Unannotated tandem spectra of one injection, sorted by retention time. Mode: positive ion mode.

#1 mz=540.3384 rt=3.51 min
up to 25%:
70.0151, 87.0531, 120.0421, 132.0645, 155.0485, 170.1233, 183.0484, 195.0614, 199.1541, 227.1501, 245.1658, 268.1470, 269.1514, 297.1475, 381.2404, 382.2438, 409.2379, 410.2362, 537.2252, 538.2250
over 25%:
86.0498, 296.1439

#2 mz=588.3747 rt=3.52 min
up to 25%:
70.0143, 86.0500, 120.0414, 183.1208, 185.1379, 211.1192, 213.1335, 218.1128, 229.1316, 231.1471, 246.1100, 253.1351, 261.1416, 359.2049, 457.2754, 585.2664, 586.2593, 586.3481, 588.3759
over 25%:
217.1090, 245.1075, 358.2020

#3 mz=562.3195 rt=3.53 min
up to 25%:
86.0498, 110.0303, 120.0409, 156.0452, 159.0571, 193.1045, 196.1061, 197.1034, 207.0380, 221.1037, 317.1427, 336.1415, 358.1849, 450.2347, 559.2135, 559.2657
over 25%:
207.0878, 227.0908, 245.0919, 449.2340, 560.2328, 562.3202

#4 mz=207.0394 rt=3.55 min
up to 25%:
79.0051, 80.9852, 91.0087, 105.0277, 120.0129, 134.0311, 136.0132, 136.0391, 137.0251, 146.0036, 149.0733, 162.0294, 163.0324, 178.0557, 205.0728
over 25%:
119.0099, 133.0278, 135.0080, 161.0277, 164.0158, 165.0220, 207.0395

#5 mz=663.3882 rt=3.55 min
up to 25%:
70.0142, 86.0490, 110.0298, 114.0871, 166.0914, 183.1212, 184.1028, 194.0906, 211.1192, 227.0925, 228.1481, 313.1758, 326.1556, 341.1709, 408.2209, 410.2354, 568.3459, 618.3670, 660.2568, 660.3160, 661.2752
over 25%:
663.3879

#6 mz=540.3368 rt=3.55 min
up to 25%:
80.9847, 110.0308, 120.0422, 121.0440, 132.0654, 140.1071, 151.0426, 163.0078, 170.1243, 199.1544, 200.0469, 207.0416, 268.1459, 381.2400, 409.2360, 521.1786, 537.2324, 537.2725, 538.2198
over 25%:
86.0494, 245.1651, 296.1439

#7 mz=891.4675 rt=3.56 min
up to 25%:
86.0494, 120.0407, 156.0432, 163.0060, 182.0532, 199.0823, 319.1291, 362.1612, 372.1814, 390.1570, 409.1732, 462.2516, 485.2719, 711.3724, 888.3686, 888.4667, 888.5378, 889.4193
over 25%:
227.0801, 407.1847, 408.1695, 889.5448

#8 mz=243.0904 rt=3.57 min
over 25%:
130.0254, 144.0450, 146.0254, 160.0448, 170.0305, 172.0450, 174.0595, 184.0475, 186.0626, 198.0609, 200.0434, 200.0797, 201.0847, 214.0572, 216.0778, 226.0630, 227.0701, 228.0762, 229.0704, 241.0775, 241.1097, 243.0925

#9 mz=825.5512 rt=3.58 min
up to 25%:
86.0493, 272.1437, 385.2319, 412.2563, 482.2933, 563.3558, 695.4629, 822.3559, 822.3950, 822.4540
over 25%:
183.1210, 211.1192, 310.1985, 393.2409, 411.2515, 492.3135, 510.3259, 581.3643, 582.3666, 694.4535, 823.3901, 825.5494

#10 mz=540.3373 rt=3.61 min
up to 25%:
87.0530, 114.0872, 132.0651, 140.1075, 155.0482, 183.0479, 199.1544, 207.0869, 226.0959, 227.1166, 227.1527, 246.1682, 268.1470, 296.1446, 297.1496, 381.2389, 409.2348, 537.2415, 538.2323, 538.3021
over 25%:
86.0496, 245.1654

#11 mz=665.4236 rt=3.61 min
up to 25%:
116.0301, 185.1364, 199.1535, 213.1348, 215.1146, 227.1526, 228.1495, 310.1977, 326.2318, 339.1977, 424.2913, 452.2889, 453.2949, 522.3617, 550.3586, 551.3627, 663.3062, 663.3864
over 25%:
86.0496, 338.1948, 423.2896, 451.2864

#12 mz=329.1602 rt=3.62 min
up to 25%:
80.9848, 91.0070, 123.0046, 147.0101, 161.0273, 171.0484, 200.0458, 202.0593, 213.0673, 235.0876, 237.1037, 251.0840, 256.0779, 270.0927, 293.1349, 310.0941, 310.1270, 312.1074, 312.1462, 327.1340
over 25%:
137.0229, 329.1610

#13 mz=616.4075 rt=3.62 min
up to 25%:
86.0489, 120.0409, 150.0572, 214.0839, 216.1363, 227.1310, 246.1463, 272.1253, 274.1433, 358.2375, 387.2360, 486.3133, 613.3195, 614.2687
over 25%:
98.0524, 215.1294, 245.1439, 271.1257, 273.1413, 386.2349, 485.3077, 616.4064

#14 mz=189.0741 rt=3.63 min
up to 25%:
121.0379, 130.0273, 133.0196, 134.0221, 144.0455, 147.0342, 148.0431, 159.0585, 161.0750, 172.0454
over 25%:
107.0176, 115.0147, 131.0235, 132.0329, 145.0418, 146.0257, 146.0508, 147.0572, 160.0424, 162.0612, 174.0605, 189.0748

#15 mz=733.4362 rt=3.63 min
up to 25%:
80.9873, 86.0499, 120.0428, 136.0370, 148.0409, 163.0071, 164.0783, 183.1213, 184.0797, 228.1476, 234.1469, 235.1217, 261.1411, 263.1195, 620.3494, 730.2768, 730.3287, 731.2973, 731.3621, 731.4348
over 25%:
233.1424, 733.4415

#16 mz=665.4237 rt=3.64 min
up to 25%:
116.0304, 166.0913, 185.1356, 194.0902, 199.1541, 215.1139, 229.1320, 313.1778, 326.2317, 339.1985, 424.2939, 550.3589, 569.3347, 663.2897, 663.3277
over 25%:
86.0496, 310.1978, 338.1942, 423.2902, 451.2860, 452.2892, 663.3873

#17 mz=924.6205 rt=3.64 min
up to 25%:
197.1023, 211.1191, 311.2004, 381.2771, 393.2408, 411.2534, 492.3145, 511.3287, 581.3669, 591.3859, 592.3900, 610.4000, 681.4403, 694.4536, 794.5270
over 25%:
310.1974, 409.2733, 510.3256, 609.3983, 680.4373, 793.5248, 924.6214

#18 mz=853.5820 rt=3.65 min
up to 25%:
98.0524, 211.1557, 237.1376, 339.2339, 421.2722, 440.2890, 510.3643, 521.3510, 539.3627, 611.4010, 723.4912, 724.4891, 851.4164
over 25%:
239.1543, 338.2312, 439.2852, 520.3469, 538.3581, 609.3976, 610.3993, 722.4870, 853.5825

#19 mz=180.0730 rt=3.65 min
up to 25%:
105.0271, 108.0018, 109.0103, 118.0257, 119.0329, 120.0043, 122.0202, 124.0374, 130.0284, 132.0052, 134.0224, 137.0304, 138.0196, 146.0255, 148.0385, 150.0584, 163.0626, 165.0456, 180.0732
over 25%:
133.0149, 147.0337, 162.0600

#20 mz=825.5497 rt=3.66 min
up to 25%:
86.0489, 120.0409, 227.1494, 272.1420, 282.1645, 325.1619, 377.1703, 412.2543, 510.3231, 563.3497, 694.4507, 822.4183, 823.3271
over 25%:
183.1208, 211.1189, 310.1981, 393.2395, 411.2546, 492.3118, 581.3664, 823.3970, 825.5509

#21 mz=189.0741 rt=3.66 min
up to 25%:
95.0050, 107.0185, 118.0240, 121.0357, 130.0273, 132.0312, 133.0166, 144.0460, 146.0273, 147.0329, 148.0422, 159.0608, 160.0444, 161.0435, 161.0758, 162.0586, 172.0434
over 25%:
131.0235, 145.0415, 146.0486, 147.0560, 189.0747

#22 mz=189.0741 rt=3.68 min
up to 25%:
95.0054, 115.0139, 118.0255, 121.0371, 130.0266, 131.0257, 133.0145, 133.0416, 144.0442, 147.0349, 148.0399, 156.0365, 159.0576, 160.0434, 161.0741, 172.0462, 174.0489
over 25%:
132.0326, 145.0415, 146.0493, 147.0565, 189.0737

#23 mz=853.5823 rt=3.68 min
up to 25%:
181.1430, 211.1558, 421.2746, 440.2870, 539.3593, 723.4908, 850.3971, 851.3371, 851.4153, 851.4880
over 25%:
98.0527, 237.1369, 239.1543, 338.2314, 439.2862, 520.3477, 538.3583, 609.3980, 610.4048, 722.4910, 850.4778, 853.5818

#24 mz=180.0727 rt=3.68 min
up to 25%:
91.0088, 103.0118, 105.0274, 108.0051, 111.0121, 115.0127, 118.0267, 120.0045, 124.0344, 137.0318, 138.0417, 148.0397, 149.0487, 150.0571, 163.0631, 178.0939, 180.0717
over 25%:
133.0169, 134.0240, 146.0248, 147.0336, 162.0593

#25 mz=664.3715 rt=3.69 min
up to 25%:
70.0140, 86.0497, 120.0422, 166.0911, 185.1365, 194.0904, 215.1161, 229.1328, 310.1973, 313.1748, 338.1952, 408.2181, 423.2893, 451.2866, 452.2882, 551.2894, 569.3368, 661.2833, 661.3836, 662.2659, 662.3015
over 25%:
664.3732

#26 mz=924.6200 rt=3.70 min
up to 25%:
211.1202, 326.2308, 377.1716, 381.2731, 393.2411, 409.2722, 411.2531, 581.3693, 591.3859, 610.4006, 681.4370, 794.5281, 921.5041, 922.4922
over 25%:
310.1989, 439.3212, 492.3148, 510.3254, 609.3978, 680.4378, 793.5233, 924.6226

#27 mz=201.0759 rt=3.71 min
up to 25%:
115.0137, 116.9475, 117.0171, 119.0237, 129.0320, 130.0298, 134.0238, 143.0366, 144.0448, 145.0356, 146.0255, 154.0300, 156.0467, 171.0350, 173.0531, 174.0618, 184.0459
over 25%:
91.0092, 98.9314, 118.0249, 172.0461, 201.0771

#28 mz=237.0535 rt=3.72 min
up to 25%:
80.9852, 98.9324, 112.9833, 116.9473, 121.0341, 127.0010, 134.9594, 136.0755, 148.0430, 148.0778, 156.0055, 172.0468, 176.0436, 176.0766, 189.0765, 194.0917, 207.0406, 235.0757, 235.1212
over 25%:
150.0446, 155.0013, 206.0800

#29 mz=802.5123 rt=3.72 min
up to 25%:
86.0500, 95.0045, 110.0310, 120.0429, 136.0384, 183.1203, 211.1194, 228.1438, 229.1327, 263.1579, 310.1974, 342.2262, 393.2392, 408.1677, 476.2548, 602.4285, 630.4257, 799.3256, 799.4158, 800.3222, 800.3915
over 25%:
802.5120

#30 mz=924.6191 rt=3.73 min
up to 25%:
197.1012, 211.1196, 326.2298, 377.1710, 393.2400, 411.2526, 439.3193, 492.3132, 493.3153, 552.4125, 581.3670, 681.4414, 794.5294, 922.4599
over 25%:
310.1964, 409.2744, 510.3264, 591.3874, 609.3958, 680.4373, 793.5217, 924.6211

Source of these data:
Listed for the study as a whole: Paenibacillus peoriae KCTC 3763, Pseudomonas fluorescens
Instrument: impact HD
Sample: time: day 1; extract: 50% methanol in water; material: ground coffee culture extract
Dataset: Paenibacillus and Pseudomonas | coffee culture | MS POS
